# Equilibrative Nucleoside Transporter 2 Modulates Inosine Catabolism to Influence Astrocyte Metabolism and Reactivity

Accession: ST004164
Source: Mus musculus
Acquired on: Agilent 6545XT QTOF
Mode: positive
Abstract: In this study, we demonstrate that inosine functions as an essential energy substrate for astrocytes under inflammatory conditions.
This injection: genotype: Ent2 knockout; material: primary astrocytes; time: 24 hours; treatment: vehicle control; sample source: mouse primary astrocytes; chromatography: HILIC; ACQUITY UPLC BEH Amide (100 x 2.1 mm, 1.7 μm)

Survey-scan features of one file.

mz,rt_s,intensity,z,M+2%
253.202,254,4.7e2,-,-
200.912,254,4.5e2,-,-
437.302,254,4.0e2,-,-
116.107,254,3.9e2,-,-
465.333,254,3.7e2,-,-
236.175,254,4.2e2,-,-
162.113,255,3.6e2,-,-
138.066,255,3.5e2,-,-
560.090,256,8.1e2,-,-
128.126,256,7.5e2,-,-
261.053,256,7.3e2,-,-
143.154,256,6.5e2,-,-
195.003,256,8.1e2,-,-
124.087,256,8.1e2,-,-
140.126,256,4.7e2,-,-
125.071,256,3.3e2,-,-
291.974,257,9.6e2,-,-
276.000,257,7.3e2,-,-
252.904,257,3.9e2,-,-
216.063,257,3.0e2,-,-
130.142,257,1.4e3,-,-
238.044,257,5.4e2,-,-
95.060,257,5.2e2,-,-
332.146,258,4.8e2,-,-
111.077,258,3.5e2,-,-
123.081,258,3.3e2,-,-
201.102,258,3.0e2,-,-
556.217,259,5.3e2,-,-
169.133,259,4.5e2,-,-
300.811,259,3.9e2,-,-
213.208,259,3.0e2,-,-
422.749,259,2.9e2,-,-
176.037,259,4.8e2,-,-
82.053,259,2.9e2,-,-
90.110,259,2.7e2,-,-
405.208,260,1.0e3,-,-
95.086,260,2.5e2,-,-
298.813,260,9.6e2,-,-
354.779,260,8.8e2,-,-
142.142,260,6.6e2,-,-
322.106,260,6.2e2,-,-
108.080,261,3.8e2,-,-
460.742,261,3.3e2,-,-
436.724,262,6.9e2,-,-
588.189,262,6.4e2,-,-
121.064,262,2.8e2,-,-
404.776,263,4.7e2,-,-
322.831,263,4.2e2,-,-
370.752,263,3.5e2,-,-
165.054,264,3.7e2,-,-
85.028,264,2.9e2,-,-
381.079,265,7.5e2,-,-
186.197,265,4.5e2,-,-
356.777,265,3.7e2,-,-
167.107,265,2.5e2,-,-
314.786,266,4.7e2,-,-
75.092,266,3.4e2,-,-
223.977,266,3.2e2,-,-
100.076,266,2.9e2,-,-
110.096,266,1.4e3,-,-
157.169,266,3.9e2,-,-
96.080,267,1.0e3,-,-
95.086,268,3.7e2,-,-
90.110,268,3.2e2,-,-
122.097,268,3.0e2,-,-
79.054,269,2.9e2,-,-
499.008,269,6.5e2,-,-
88.040,269,3.7e2,-,-
290.134,270,7.3e2,-,-
215.138,270,5.1e2,-,-
536.962,270,3.3e2,-,-
481.021,270,9.4e2,-,-
348.068,270,8.1e2,-,-
392.057,270,7.5e2,-,-
483.036,270,5.7e2,-,-
294.057,270,4.8e2,-,-
520.990,270,4.0e2,-,-
262.128,271,1.4e3,-,-
496.995,271,9.5e2,-,-
292.041,271,7.8e2,-,-
518.977,271,4.8e2,-,-
170.092,271,3.3e2,-,-
534.951,271,4.0e2,-,-
113.023,272,5.6e2,-,-
263.926,272,5.6e2,-,-
296.116,272,5.0e2,-,-
57.034,272,4.5e2,-,-
241.129,273,1.3e3,-,-
207.997,273,1.1e3,-,-
446.935,273,9.5e2,-,-
468.918,273,8.7e2,-,-
414.988,273,7.2e2,-,-
452.944,273,6.4e2,-,-
653.925,273,5.1e2,-,-
131.033,273,5.1e2,-,-
637.951,273,4.4e2,-,-
247.952,273,4.1e2,-,-
90.110,273,2.7e2,-,-
430.962,273,1.3e3,-,-
229.979,273,9.5e2,-,-
192.024,273,4.0e2,-,-
484.891,273,3.3e2,-,-
446.134,274,2.8e2,-,-
98.975,274,7.4e2,-,-
100.076,274,4.0e2,-,-
108.080,274,3.5e2,-,-
129.102,275,7.1e2,-,-
109.101,275,3.2e2,-,-
95.086,275,3.8e2,-,-
354.778,275,3.7e2,-,-
82.065,276,1.0e3,-,-
178.873,276,8.2e2,-,-
298.813,276,4.9e2,-,-
282.838,276,4.2e2,-,-
225.206,276,3.6e2,-,-
162.899,276,3.3e2,-,-
139.075,276,2.8e2,-,-
144.927,276,5.7e2,-,-
125.071,276,4.2e2,-,-
123.055,276,3.0e2,-,-
152.070,277,3.6e2,-,-
74.024,278,8.3e2,-,-
424.913,278,5.4e2,-,-
347.084,279,1.4e3,-,-
402.930,279,8.9e2,-,-
440.887,279,6.5e2,-,-
418.905,279,5.7e2,-,-
249.910,279,4.1e2,-,-
209.956,279,1.1e3,-,-
215.964,279,1.1e3,-,-
88.040,279,7.7e2,-,-
386.956,279,6.4e2,-,-
193.982,279,4.5e2,-,-
265.069,280,4.9e2,-,-
233.937,280,3.7e2,-,-
210.087,281,1.1e3,-,-
232.923,281,4.4e2,-,-
303.025,281,3.4e2,-,-
95.060,281,6.5e2,-,-
164.082,281,2.8e2,-,-
181.109,282,1.5e3,-,-
198.087,282,7.0e2,-,-
288.288,282,4.0e2,-,-
113.060,282,3.4e2,-,-
384.114,282,4.4e2,-,-
90.110,282,3.4e2,-,-
157.169,282,3.2e2,-,-
162.076,283,1.1e3,-,-
81.913,283,5.6e2,-,-
55.018,283,4.4e2,-,-
109.101,283,3.3e2,-,-
245.113,284,9.6e2,-,-
75.092,284,4.8e2,-,-
213.207,284,3.9e2,-,-
112.077,284,3.0e2,-,-
169.133,285,2.8e2,-,-
261.174,287,6.8e2,-,-
165.054,287,3.7e2,-,-
436.724,287,3.6e2,-,-
314.786,287,3.2e2,-,-
108.080,287,2.8e2,-,-
152.070,287,2.8e2,-,-
169.085,287,2.7e2,-,-
249.108,288,1.1e3,-,-
123.055,288,3.4e2,-,-
172.181,289,8.5e2,-,-
120.065,289,7.0e2,-,-
102.055,289,3.7e2,-,-
111.079,289,4.2e2,-,-
101.060,289,2.8e2,-,-
79.054,290,3.8e2,-,-
99.099,290,6.4e2,-,-
122.097,290,4.4e2,-,-
231.097,290,2.6e2,-,-
100.112,291,7.4e2,-,-
90.110,291,4.2e2,-,-
346.046,291,1.1e3,-,-
156.077,291,1.0e3,-,-
330.073,291,6.2e2,-,-
179.049,291,3.7e2,-,-
308.090,292,1.4e3,-,-
447.984,292,5.7e2,-,-
485.939,292,4.3e2,-,-
436.137,292,5.4e2,-,-
78.985,292,3.6e2,-,-
113.060,293,3.7e2,-,-
59.061,293,3.4e2,-,-
125.107,294,1.2e3,-,-
420.750,294,4.7e2,-,-
465.332,294,2.7e2,-,-
121.101,296,3.8e2,-,-
404.776,296,4.5e2,-,-
157.169,296,3.5e2,-,-
286.212,296,3.3e2,-,-
471.102,296,1.1e3,-,-
178.873,296,9.8e2,-,-
298.813,296,7.0e2,-,-
144.927,297,1.1e3,-,-
147.169,297,7.5e2,-,-
246.181,297,4.7e2,-,-
